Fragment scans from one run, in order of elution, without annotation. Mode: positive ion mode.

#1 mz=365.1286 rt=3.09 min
#m/e,I(rel)
116.062,447
125.139,370
139.100,339
146.033,339
146.088,354
148.967,339
179.075,339
191.075,339
209.157,370
217.195,385
233.076,401
241.154,370
248.142,339
291.196,354
327.159,586
331.155,385
363.171,431
365.134,9999

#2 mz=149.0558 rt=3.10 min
#m/e,I(rel)
105.032,4499
106.033,611
120.043,562
131.912,489
135.116,538
149.059,9999

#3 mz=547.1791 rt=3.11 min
#m/e,I(rel)
123.079,584
150.995,514
152.079,584
155.080,561
165.070,514
173.061,537
181.047,911
233.076,1378
243.016,584
299.183,584
303.089,537
337.104,9999
338.107,3620
339.106,724
349.095,561
438.137,584
515.981,584
547.178,748

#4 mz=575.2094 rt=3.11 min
#m/e,I(rel)
105.035,814
129.052,668
144.885,668
183.064,668
197.046,698
205.083,814
224.040,814
225.089,698
233.078,1017
234.078,698
264.145,727
335.176,668
337.105,988
362.123,668
364.055,872
365.138,9999
366.138,1105
367.144,1192

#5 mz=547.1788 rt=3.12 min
#m/e,I(rel)
129.102,416
133.963,398
171.071,398
181.048,1881
182.061,524
189.095,452
197.015,398
233.078,1916
268.076,452
321.152,416
335.191,452
337.103,9999
337.200,434
338.107,3471
343.107,1031
439.153,452
528.612,488
545.207,470

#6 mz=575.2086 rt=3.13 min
#m/e,I(rel)
107.084,495
135.082,536
149.062,474
229.146,474
233.071,1134
249.046,598
250.049,515
253.083,474
263.138,577
365.076,495
365.134,9999
366.136,2268
381.045,557
390.241,474
485.110,536
516.613,474
527.146,536
573.249,474

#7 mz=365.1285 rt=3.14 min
#m/e,I(rel)
103.053,5516
105.035,5000
137.057,8795
143.092,4829
145.098,3793
183.040,3966
219.142,3966
233.073,9999
267.279,4310
275.090,4139
277.053,3966
285.065,4656
287.059,5175
296.678,3966
308.069,4483
331.061,4483
340.134,4829
363.173,9137

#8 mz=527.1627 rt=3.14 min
#m/e,I(rel)
139.036,2203
140.048,1398
153.051,1229
154.063,1737
181.048,9999
182.051,2033
185.079,2925
199.061,1780
273.073,1102
283.082,1610
320.148,1186
325.088,3134
343.104,2500
418.161,1398
449.091,1102
467.292,1186
491.141,1102
502.165,1102

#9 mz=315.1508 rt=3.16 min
#m/e,I(rel)
103.056,712
105.034,1424
107.048,6630
107.123,740
109.099,740
116.036,740
133.063,2795
134.063,822
149.059,9999
150.066,1781
151.067,1041
181.116,740
203.143,712
206.146,740
225.095,795
230.062,712
297.153,1069
313.173,740

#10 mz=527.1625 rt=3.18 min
#m/e,I(rel)
125.058,1291
140.049,991
153.053,1382
171.066,901
181.049,9999
182.052,2641
185.081,2132
199.058,2042
233.087,1021
245.069,781
275.094,1682
317.209,751
324.077,751
325.095,2071
343.096,1621
344.104,1651
344.164,751
365.129,1021

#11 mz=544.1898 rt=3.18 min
#m/e,I(rel)
95.086,853
125.057,820
147.049,754
181.047,4853
185.079,1279
199.058,1279
200.058,820
233.078,4065
239.108,820
287.049,820
331.151,1114
337.104,9999
337.203,787
338.103,1935
343.105,1082
439.097,820
498.491,1082
507.492,1279

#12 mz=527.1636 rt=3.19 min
#m/e,I(rel)
110.034,415
125.056,456
140.042,446
153.055,912
154.061,365
155.073,446
181.048,9999
182.052,1631
185.079,2685
186.080,314
199.059,1550
233.075,355
275.092,294
325.091,1296
326.089,385
343.103,2827
344.103,770
365.135,466

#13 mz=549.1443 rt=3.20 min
#m/e,I(rel)
95.008,396
150.141,414
181.045,396
182.054,414
197.013,378
233.079,1423
234.078,396
271.161,378
291.035,360
336.185,360
337.103,9999
338.106,2054
339.067,378
339.117,558
357.131,396
379.143,432
404.132,396
446.168,450

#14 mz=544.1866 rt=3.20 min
#m/e,I(rel)
125.057,592
153.054,887
154.064,848
181.048,9999
182.052,1164
183.071,651
185.083,1380
199.061,1164
200.066,828
233.078,1243
257.084,572
293.099,671
325.091,532
337.103,8857
338.105,749
343.099,2859
344.104,631
498.487,1282

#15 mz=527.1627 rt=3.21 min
#m/e,I(rel)
125.059,651
139.037,219
140.047,527
153.054,733
154.062,349
181.048,9999
182.051,1493
183.054,384
185.080,2356
199.059,1753
200.063,390
233.075,665
275.091,288
325.091,760
326.093,315
343.100,2973
344.107,514
525.171,260

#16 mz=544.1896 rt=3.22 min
#m/e,I(rel)
123.028,507
140.045,892
155.069,771
159.110,568
181.047,5781
182.051,872
183.056,568
185.081,771
197.021,568
199.061,1297
233.081,1744
333.174,507
337.105,9999
337.203,507
338.111,933
343.100,1400
352.099,771
507.986,568

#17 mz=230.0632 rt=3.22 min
#m/e,I(rel)
105.033,2644
106.036,1008
114.132,301
149.059,9999
150.062,1427
151.065,484
160.990,563
179.000,759
179.853,366
186.956,419
189.057,366
193.161,327
193.980,327
200.057,314
209.062,353
211.095,6332
212.097,1688
213.109,314

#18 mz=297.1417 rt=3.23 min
#m/e,I(rel)
105.034,954
113.057,996
113.964,1037
134.069,1328
145.064,1535
157.092,1037
157.127,1203
159.077,1037
165.070,2033
197.061,1660
219.073,1286
239.087,1037
257.071,996
257.247,9999
258.250,1452
272.085,996
275.260,3403
279.141,1992

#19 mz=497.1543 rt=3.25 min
#m/e,I(rel)
137.060,1205
151.039,9999
152.038,783
169.050,2409
170.057,1295
185.080,4367
254.055,934
275.085,1747
275.268,903
295.082,2319
297.152,1867
313.091,5932
314.092,1084
315.099,813
343.073,903
387.657,813
459.980,873
461.149,1084

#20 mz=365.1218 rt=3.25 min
#m/e,I(rel)
105.067,5110
110.103,5779
125.057,4889
137.097,5332
151.039,4667
166.917,4667
193.081,4889
205.134,4889
208.092,4667
209.088,4667
211.074,5332
239.050,5332
251.122,7110
252.130,4889
267.268,6222
285.282,7997
349.195,5110
363.169,9999

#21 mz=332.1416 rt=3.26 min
#m/e,I(rel)
105.032,3232
109.095,912
115.056,1064
123.044,875
141.060,1141
149.060,9999
151.078,912
158.061,1027
167.073,875
180.090,912
191.061,1064
209.114,950
227.089,912
237.145,837
259.176,837
281.171,1597
289.138,1027
290.046,912

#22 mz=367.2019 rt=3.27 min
#m/e,I(rel)
135.077,468
143.112,487
168.106,448
201.102,468
202.079,468
205.091,487
243.101,702
267.119,448
287.160,468
289.067,643
309.177,526
322.122,468
325.130,507
344.146,487
349.200,799
350.221,585
365.134,9999
365.196,897

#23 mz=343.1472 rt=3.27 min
#m/e,I(rel)
99.044,1123
105.032,3549
106.040,1014
115.079,833
121.102,833
129.089,870
137.020,870
147.083,797
153.081,942
163.043,833
163.074,9999
164.079,2282
179.105,906
199.063,1014
223.127,833
225.148,1014
227.152,833
255.156,797

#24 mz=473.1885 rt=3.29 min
#m/e,I(rel)
107.086,5000
167.074,6192
228.091,5000
232.099,5477
233.078,4763
265.141,5477
269.990,5000
277.139,9999
321.152,5000
344.123,5477
367.119,5714
395.181,5238
409.119,5238
429.045,5477
433.043,5000
437.745,6670
439.277,5477
470.745,5000

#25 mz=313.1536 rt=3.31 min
#m/e,I(rel)
105.035,1955
115.056,769
127.111,961
149.059,9999
150.062,769
152.064,769
181.116,737
191.091,737
197.063,801
211.077,994
225.090,1025
241.083,994
279.135,3813
297.145,2019
299.118,833
304.115,833
307.143,833
311.233,801

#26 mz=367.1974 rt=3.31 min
#m/e,I(rel)
110.092,451
122.065,433
161.024,399
189.085,416
207.178,399
222.083,416
231.097,433
234.123,710
243.096,624
251.129,815
264.080,607
309.164,693
316.102,416
321.148,399
327.209,416
329.244,641
365.135,9999
365.190,849

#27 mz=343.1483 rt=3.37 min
#m/e,I(rel)
97.103,873
99.994,836
105.032,3127
107.082,909
139.106,945
153.089,1091
156.040,909
163.074,9999
164.073,1418
169.074,836
177.069,909
183.018,1127
195.075,836
231.139,836
291.133,945
323.147,909
327.216,1527
341.187,1164

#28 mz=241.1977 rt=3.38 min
#m/e,I(rel)
106.039,2034
109.101,2795
111.115,2880
123.081,2034
123.115,9999
125.090,2034
135.075,2202
151.076,2118
155.038,2542
155.107,3135
177.130,2202
201.109,2373
209.152,3050
223.095,3304
225.150,2287
227.129,3050
239.089,3050
239.130,3304

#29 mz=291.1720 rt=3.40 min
#m/e,I(rel)
111.044,978
121.039,636
127.114,709
129.054,1589
149.098,587
183.100,856
201.111,9999
202.114,1492
219.133,611
221.121,782
240.111,636
249.047,978
255.159,782
259.093,587
266.012,734
273.172,3203
275.188,685
289.136,782

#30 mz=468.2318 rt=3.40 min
#m/e,I(rel)
127.079,1283
149.061,1094
155.070,2113
173.080,2754
215.088,944
217.105,9999
218.112,1170
235.113,1245
323.171,2868
324.181,1245
340.130,1019
345.157,1359
389.175,1472
430.372,981
433.206,3056
434.205,2717
450.246,981
451.210,1961

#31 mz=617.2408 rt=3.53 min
#m/e,I(rel)
107.049,3691
107.084,3537
110.976,3537
251.141,3537
265.118,4000
316.158,3537
319.689,3537
323.094,4460
332.259,4000
335.094,4923
337.102,5692
340.148,4000
377.248,4000
401.100,3844
415.137,3537
510.769,3844
613.538,3844
615.251,9999

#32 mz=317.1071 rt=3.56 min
#m/e,I(rel)
99.048,631
105.034,1717
107.049,1086
111.048,808
133.065,1919
141.088,1161
149.059,9999
150.064,1389
161.006,707
165.091,682
177.056,732
177.087,1086
199.077,657
259.202,631
284.026,783
286.090,657
308.111,657
315.182,657

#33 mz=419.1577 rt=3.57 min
#m/e,I(rel)
117.069,1150
156.056,1084
167.069,1496
173.059,2734
190.063,2863
205.085,9999
206.089,1865
207.060,1150
208.054,1084
217.085,3340
235.097,4772
247.094,1996
265.106,3015
330.109,1627
331.110,1301
383.147,1756
401.160,2558
402.164,976

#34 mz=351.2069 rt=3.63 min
#m/e,I(rel)
109.062,760
119.085,800
128.061,760
143.067,880
166.073,760
181.122,760
189.090,760
189.131,880
207.066,880
216.092,920
272.104,880
305.121,840
317.202,760
334.154,840
334.208,920
349.158,1040
349.195,1200
351.211,9999

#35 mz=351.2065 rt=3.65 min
#m/e,I(rel)
115.070,3166
151.037,3334
152.067,4333
179.107,4165
195.097,3832
197.001,4165
219.101,3499
227.155,3667
249.148,3334
272.094,3334
273.099,3334
280.199,4000
299.197,3499
313.101,3334
317.213,4000
333.210,3334
334.288,3667
349.197,9999

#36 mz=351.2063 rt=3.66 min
#m/e,I(rel)
101.063,2060
115.053,2157
133.097,2941
181.081,2157
219.174,2353
241.167,2353
251.201,2060
266.041,2353
267.061,2353
288.131,2353
291.156,3137
299.173,2256
310.906,2353
315.188,2353
334.172,2941
334.207,2452
349.165,3431
349.199,9999

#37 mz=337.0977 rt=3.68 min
#m/e,I(rel)
97.064,278
103.055,257
142.084,214
143.071,257
167.107,214
173.136,257
189.074,289
208.143,214
235.171,246
262.200,246
275.202,225
297.123,257
320.187,225
321.185,278
332.230,257
335.179,556
335.219,364
337.103,9999

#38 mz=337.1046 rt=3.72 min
#m/e,I(rel)
130.068,256
161.092,256
193.017,256
201.026,320
217.130,256
274.072,256
293.965,358
297.113,256
299.197,307
301.147,269
302.214,269
308.376,294
313.063,307
317.201,320
335.092,269
335.181,1355
335.216,422
337.103,9999

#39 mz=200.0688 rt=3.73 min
#m/e,I(rel)
91.055,4758
92.055,846
99.042,887
101.059,846
106.039,887
107.038,968
109.100,1653
133.067,1210
138.102,927
154.116,927
155.016,9999
156.018,1250
157.963,846
167.043,1653
167.092,1008
178.955,1048
179.001,1048
200.071,2741

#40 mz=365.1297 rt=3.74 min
#m/e,I(rel)
99.042,537
109.101,334
129.021,319
160.049,276
160.996,377
167.066,334
183.104,334
222.054,319
248.010,290
276.087,319
281.118,377
285.283,290
328.699,305
336.112,377
347.191,305
363.174,580
363.213,1030
365.135,9999

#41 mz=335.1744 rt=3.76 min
#m/e,I(rel)
106.037,3493
137.060,2426
149.058,9999
150.063,3105
151.076,2038
165.096,2524
166.017,2038
217.154,2038
249.141,1940
259.214,2233
269.112,2038
280.119,2233
281.221,1940
283.202,1940
303.030,2038
303.224,2329
305.082,2136
333.170,2038

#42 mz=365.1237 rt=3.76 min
#m/e,I(rel)
103.059,3536
163.076,3077
165.088,3077
186.116,3383
202.115,3690
221.038,3230
243.098,3999
251.204,3690
265.142,3077
267.163,3077
269.043,3230
304.038,3690
309.169,3230
312.088,3999
318.123,3846
331.234,3999
363.179,3846
363.210,9999

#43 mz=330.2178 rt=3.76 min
#m/e,I(rel)
105.034,3552
124.080,518
125.060,612
149.059,9999
150.069,565
178.079,541
189.112,541
195.130,541
205.165,588
209.117,1106
210.125,612
217.160,541
223.136,541
230.164,588
259.169,682
295.189,2400
308.080,588
315.127,635

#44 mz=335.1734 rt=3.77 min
#m/e,I(rel)
105.031,2885
106.036,2885
109.066,2370
140.986,2474
149.059,8347
150.062,9999
151.062,2783
167.074,2164
170.128,2474
175.078,2267
177.061,2267
181.103,2267
197.118,2474
222.908,2370
236.096,2164
271.095,2474
307.114,2474
331.223,3918

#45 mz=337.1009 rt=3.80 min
#m/e,I(rel)
95.086,246
105.032,246
121.067,224
137.097,235
152.096,258
198.013,213
209.149,246
217.969,224
243.093,280
257.248,302
277.135,224
301.164,235
303.193,347
324.159,246
330.153,246
334.168,224
335.180,1982
337.105,9999

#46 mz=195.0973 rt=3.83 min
#m/e,I(rel)
105.033,9999
105.069,474
106.035,1959
107.080,453
109.095,433
123.042,1980
129.055,433
133.098,845
135.116,1340
141.019,412
147.114,453
162.059,495
172.060,433
175.145,804
177.090,1134
178.092,763
184.093,412
193.036,412

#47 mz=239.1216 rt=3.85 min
#m/e,I(rel)
95.088,752
105.033,4875
109.099,1058
111.119,529
123.120,641
137.039,529
159.115,529
162.128,585
163.075,9999
164.077,1197
167.102,724
183.088,668
199.049,529
205.123,641
206.072,641
216.975,557
223.130,1225
231.929,641

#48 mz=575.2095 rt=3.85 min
#m/e,I(rel)
105.069,906
108.088,772
127.084,906
160.988,1006
163.074,738
215.143,772
261.108,1208
262.106,806
297.199,806
303.137,772
315.204,906
336.418,772
337.103,9999
337.156,872
338.106,1644
365.136,1744
437.803,1040
563.333,738

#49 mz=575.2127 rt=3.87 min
#m/e,I(rel)
125.126,712
147.051,809
185.117,745
207.044,1100
261.109,2685
262.108,809
273.151,939
278.112,809
293.158,809
297.137,809
337.103,9999
338.104,2459
339.228,745
379.212,874
401.168,809
488.329,745
501.291,809
537.321,874

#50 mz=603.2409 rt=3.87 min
#m/e,I(rel)
107.082,886
151.071,949
153.087,696
163.079,696
164.045,728
185.106,854
197.138,759
239.093,728
251.162,1044
261.108,1741
359.170,728
365.135,9999
366.135,3764
366.696,1012
430.273,791
456.116,791
491.246,886
548.301,791

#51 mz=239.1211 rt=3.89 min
#m/e,I(rel)
105.033,6430
107.082,322
108.940,305
109.101,402
135.042,322
141.017,305
146.100,354
156.109,402
163.075,9999
164.078,1543
164.101,402
195.028,322
195.197,418
196.009,337
208.017,370
216.098,386
221.080,354
223.071,305

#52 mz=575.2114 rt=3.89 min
#m/e,I(rel)
105.032,503
133.102,576
145.093,528
162.098,528
221.012,623
221.074,503
223.145,576
251.091,503
261.113,2949
262.126,528
319.202,623
337.102,9999
338.106,2038
357.146,600
365.139,1199
366.125,839
425.162,528
554.651,576

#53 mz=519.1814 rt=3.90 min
#m/e,I(rel)
115.058,6249
133.102,6499
162.128,5749
163.079,6999
183.104,9999
201.130,5499
209.189,5499
243.230,5499
281.178,5749
359.238,6999
371.221,5499
380.119,5749
451.214,5749
476.521,5749
477.129,6249
481.124,5999
498.491,5749
517.274,6749

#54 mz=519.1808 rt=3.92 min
#m/e,I(rel)
116.062,7688
121.117,6667
125.099,6925
135.116,6667
136.119,6151
261.108,9483
262.113,9999
265.180,6151
275.697,7179
279.121,6925
279.148,6151
281.171,6151
285.112,6409
301.064,6925
349.184,6151
353.133,6667
400.121,7179
517.262,8459

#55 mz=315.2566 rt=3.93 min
#m/e,I(rel)
105.033,3352
115.957,633
128.059,580
145.098,554
149.058,9999
150.063,1003
153.089,686
154.114,580
161.059,528
179.104,633
195.925,633
212.200,4011
213.202,1055
214.054,580
255.209,554
279.195,607
286.181,607
291.073,554

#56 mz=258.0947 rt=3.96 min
#m/e,I(rel)
105.033,3623
106.038,258
117.090,218
163.075,9999
164.079,2121
165.083,436
179.000,238
194.104,205
197.012,469
201.184,258
215.016,271
239.128,2876
240.130,654

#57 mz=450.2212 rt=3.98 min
#m/e,I(rel)
111.044,377
113.058,422
155.070,1098
156.072,363
245.138,229
433.206,9999
434.210,1769
435.211,417

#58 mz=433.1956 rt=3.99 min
#m/e,I(rel)
91.058,1082
111.042,1299
113.060,2887
127.074,2381
155.069,9999
163.078,1516
173.080,1516
179.006,1082
202.158,974
217.108,2129
231.122,1227
245.139,1227
261.105,1407
389.182,5413
390.184,974
395.365,1010
401.214,1660
413.225,1407

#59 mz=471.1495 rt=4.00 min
#m/e,I(rel)
109.104,2616
117.030,2056
141.086,2056
145.107,2056
179.009,2056
189.090,2056
202.104,2243
223.086,2056
259.218,2243
261.105,9999
261.148,2149
284.176,2056
284.686,2149
327.680,2429
400.257,2243
432.045,2149
437.184,2056
469.263,2243

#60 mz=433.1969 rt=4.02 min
#m/e,I(rel)
99.043,723
101.056,531
111.043,2384
113.061,2339
127.074,1333
129.055,452
137.058,881
155.070,9999
173.082,1265
217.106,3062
227.128,531
231.124,678
245.142,486
261.133,644
345.158,621
389.181,4282
390.185,655
413.216,429

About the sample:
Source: Homo sapiens
MS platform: maXis
Sample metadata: material: skin swab
Title: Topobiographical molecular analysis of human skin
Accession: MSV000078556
